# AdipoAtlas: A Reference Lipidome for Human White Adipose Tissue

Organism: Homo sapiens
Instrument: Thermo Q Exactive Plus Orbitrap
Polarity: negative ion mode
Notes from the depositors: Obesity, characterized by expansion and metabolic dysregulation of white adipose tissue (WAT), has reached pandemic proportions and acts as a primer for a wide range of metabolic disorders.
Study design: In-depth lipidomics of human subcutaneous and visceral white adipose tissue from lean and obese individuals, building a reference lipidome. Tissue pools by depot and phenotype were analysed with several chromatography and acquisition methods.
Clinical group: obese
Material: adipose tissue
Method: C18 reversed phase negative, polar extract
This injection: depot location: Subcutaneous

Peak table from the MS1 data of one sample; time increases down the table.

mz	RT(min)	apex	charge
123.902	27.63	5.2e4	-
320.849	27.63	3.9e4	-
416.834	27.63	3.9e4	-
724.770	27.63	3.7e4	-
216.863	27.64	7.5e5	-
178.949	27.64	6.2e5	-
226.918	27.64	2.6e5	-
458.838	27.64	2.0e5	-
174.952	27.64	1.8e5	-
197.868	27.64	1.6e5	-
174.960	27.64	1.5e5	-
526.826	27.64	8.7e4	-
312.903	27.64	8.4e4	-
204.796	27.64	6.4e4	-
323.885	27.64	6.1e4	-
452.845	27.64	5.3e4	-
424.843	27.64	5.0e4	-
324.882	27.64	4.4e4	-
717.754	27.64	4.2e4	-
412.841	27.65	5.7e5	1
320.886	27.65	1.0e5	-
130.967	27.65	8.1e4	-
118.966	27.65	7.3e4	-
548.756	27.65	6.7e4	-
400.864	27.65	4.6e4	-
450.844	27.65	4.6e4	-
588.797	27.65	4.5e4	-
168.838	27.66	1.7e5	-
674.755	27.66	7.3e4	-
368.851	27.66	6.0e4	-
589.795	27.66	5.7e4	-
147.964	27.66	3.8e4	-
208.832	27.67	1.1e6	-
166.841	27.67	2.6e5	-
249.978	27.67	1.3e5	-
460.835	27.67	1.1e5	-
418.798	27.67	8.5e4	-
174.961	27.67	5.6e4	-
530.821	27.67	4.9e4	-
163.882	27.67	4.6e4	-
566.766	27.67	4.5e4	-
252.822	27.68	3.2e5	-
114.939	27.68	1.5e5	-
587.797	27.68	9.3e4	-
462.834	27.68	6.7e4	-
440.803	27.68	6.2e4	-
318.852	27.68	5.4e4	-
328.881	27.68	5.3e5	-
330.877	27.68	2.9e5	1
174.953	27.68	1.4e5	-
457.839	27.68	1.1e5	-
212.827	27.68	8.0e4	-
354.844	27.68	7.3e4	-
657.782	27.68	6.5e4	-
723.772	27.68	4.4e4	-
420.796	27.68	4.2e4	-
154.933	27.69	4.2e5	-
238.893	27.69	3.2e5	-
198.923	27.69	2.8e5	-
158.928	27.69	1.7e5	-
655.784	27.69	1.1e5	-
436.808	27.69	1.0e5	-
486.785	27.69	5.5e4	-
567.764	27.69	5.4e4	1
763.711	27.69	4.5e4	-
356.843	27.69	4.1e4	-
216.863	27.70	1.0e6	-
218.861	27.70	8.7e5	-
282.883	27.70	4.1e5	-
250.824	27.70	3.1e5	-
112.940	27.70	2.1e5	1
284.882	27.70	1.8e5	-
438.805	27.70	1.0e5	-
635.752	27.70	8.2e4	-
222.899	27.70	7.2e4	-
352.869	27.70	7.2e4	-
352.847	27.70	5.6e4	-
463.795	27.70	5.3e4	-
176.869	27.71	3.6e5	-
132.879	27.71	3.5e5	-
156.930	27.71	2.4e5	-
220.859	27.71	2.3e5	-
260.853	27.71	2.2e5	-
200.919	27.71	2.0e5	1
262.851	27.71	1.9e5	-
254.819	27.71	1.3e5	-
288.840	27.71	1.2e5	-
396.868	27.71	9.5e4	-
551.790	27.71	7.7e4	-
565.766	27.71	6.1e4	-
398.865	27.71	5.8e4	-
695.724	27.71	3.9e4	-
525.826	27.72	2.0e5	-
240.892	27.72	1.5e5	-
593.814	27.72	1.0e5	-
527.824	27.72	9.1e4	-
126.867	27.72	7.9e4	-
531.783	27.72	5.1e4	-
376.835	27.72	3.9e4	-
505.794	27.73	1.2e5	-
189.863	27.73	7.5e4	-
128.866	27.73	7.4e4	-
633.754	27.73	6.3e4	-
374.837	27.73	5.0e4	-
459.837	27.73	4.6e4	-
324.852	27.73	4.1e4	-
329.879	27.74	1.8e5	-
223.824	27.74	1.4e5	-
549.793	27.74	9.1e4	-
191.861	27.74	6.4e4	-
553.788	27.74	5.5e4	-
216.863	27.74	9.5e5	-
548.793	27.74	8.8e4	-
326.849	27.74	5.0e4	-
571.783	27.74	4.7e4	-
132.966	27.74	4.5e4	-
157.931	27.74	4.3e4	-
266.910	27.74	4.2e4	-
152.925	27.75	1.2e6	-
327.881	27.75	4.1e5	-
395.868	27.75	2.9e5	-
125.926	27.75	2.3e5	-
197.923	27.75	1.8e5	-
397.866	27.75	1.4e5	-
503.796	27.75	1.4e5	-
435.808	27.75	9.9e4	-
550.792	27.75	7.9e4	-
189.838	27.75	5.4e4	-
328.840	27.75	5.4e4	-
169.916	27.75	5.3e4	-
330.838	27.75	5.1e4	-
323.853	27.75	4.5e4	-
144.878	27.75	4.2e4	-
325.850	27.75	4.2e4	-
176.923	27.76	1.9e5	-
333.837	27.76	1.2e5	-
225.822	27.76	1.2e5	-
105.936	27.76	7.8e4	-
174.953	27.76	5.7e4	-
264.849	27.76	4.9e4	-
146.876	27.76	4.8e4	-
680.749	27.76	4.0e4	-
227.820	27.76	3.8e4	-
154.924	27.77	5.3e5	-
199.921	27.77	8.3e4	-
373.838	27.77	5.3e4	-
595.812	27.77	5.3e4	-
155.931	27.78	1.1e5	-
190.866	27.79	4.1e4	-
178.978	27.80	1.2e6	-
437.806	27.80	8.2e4	-
454.809	27.80	8.0e4	-
290.838	27.80	5.1e4	-
188.868	27.80	5.2e4	-
265.910	27.80	4.8e4	-
356.827	27.81	6.1e4	-
161.888	27.81	5.4e4	-
375.836	27.81	4.7e4	-
573.781	27.81	3.8e4	-
261.780	27.81	3.7e4	-
452.811	27.82	8.1e4	-
335.836	27.82	5.3e4	-
266.809	27.82	3.8e4	-
153.933	27.83	2.3e5	-
127.924	27.83	1.1e5	-
161.884	27.83	6.2e4	-
205.878	27.83	6.0e4	-
268.807	27.83	4.0e4	-
174.953	27.86	4.4e4	-
159.887	27.87	2.6e5	-
203.879	27.87	1.4e5	-
463.856	27.87	1.2e5	-
278.880	27.87	3.8e4	-
222.911	27.90	6.2e4	-
159.889	27.92	1.1e5	-
259.783	27.92	5.5e4	-
401.825	27.93	7.6e4	-
160.897	27.93	6.4e4	-
465.854	27.94	5.6e4	-
161.885	27.95	1.0e5	-
443.823	27.95	3.8e4	-
220.913	28.00	1.1e5	-
257.785	28.00	5.1e4	-
441.825	28.00	4.2e4	-
100.905	28.00	7.2e5	-
271.867	28.00	4.2e4	-
193.913	28.00	3.7e4	-
339.854	28.02	5.5e4	-
110.934	28.03	1.0e6	-
226.869	28.03	7.4e4	-
202.799	28.04	1.1e5	-
288.900	28.05	6.7e4	-
178.978	28.07	9.3e5	-
469.812	28.07	4.0e4	-
194.927	28.09	3.7e4	-
238.894	28.10	8.7e4	-
228.867	28.11	3.9e4	-
294.857	28.12	3.9e4	-
142.896	28.14	3.1e5	-
322.844	28.15	3.9e4	-
164.842	28.16	3.6e5	-
178.978	28.17	9.9e5	-
193.851	28.17	3.9e4	-
333.898	28.18	1.7e5	-
531.843	28.19	4.6e4	-
100.904	28.21	6.7e5	-
401.885	28.22	7.4e4	-
112.986	28.25	1.0e6	-
216.909	28.25	1.0e5	-
272.899	28.26	5.1e4	-
108.935	28.27	1.2e6	-
100.905	28.28	5.9e5	-
530.455	28.29	4.0e4	-
112.986	28.30	1.1e6	-
335.896	28.30	7.4e4	-
108.935	28.31	1.1e6	-
112.986	28.38	1.1e6	-
100.905	28.38	5.4e5	-
528.457	28.47	4.2e4	-
112.986	28.49	1.2e6	-
112.986	28.55	1.2e6	-
164.842	28.56	1.1e5	-
112.986	28.63	1.2e6	-
164.842	28.68	7.7e4	-
112.986	28.69	1.2e6	-
164.842	28.71	6.9e4	-
164.842	28.84	6.0e4	-
167.837	29.04	9.2e4	-
164.842	29.07	4.1e4	-
169.833	29.50	8.3e4	-
198.803	29.51	6.6e4	-
198.803	29.54	6.7e4	-
198.803	29.69	5.8e4	-
198.803	29.73	5.6e4	-
198.803	29.88	6.6e4	-
198.803	29.98	4.6e4	-
198.803	30.02	4.2e4	-
198.803	30.11	4.2e4	-
198.803	30.16	4.5e4	-
198.803	30.21	3.9e4	-
198.803	30.25	4.2e4	-
198.803	30.35	4.0e4	-
198.803	30.47	3.7e4	-
198.803	30.53	5.3e4	-
198.803	30.56	4.4e4	-
198.803	30.62	3.9e4	-
198.803	30.75	3.8e4	-
198.803	31.33	3.8e4	-
134.865	31.57	1.2e6	-
134.865	32.50	1.1e6	-
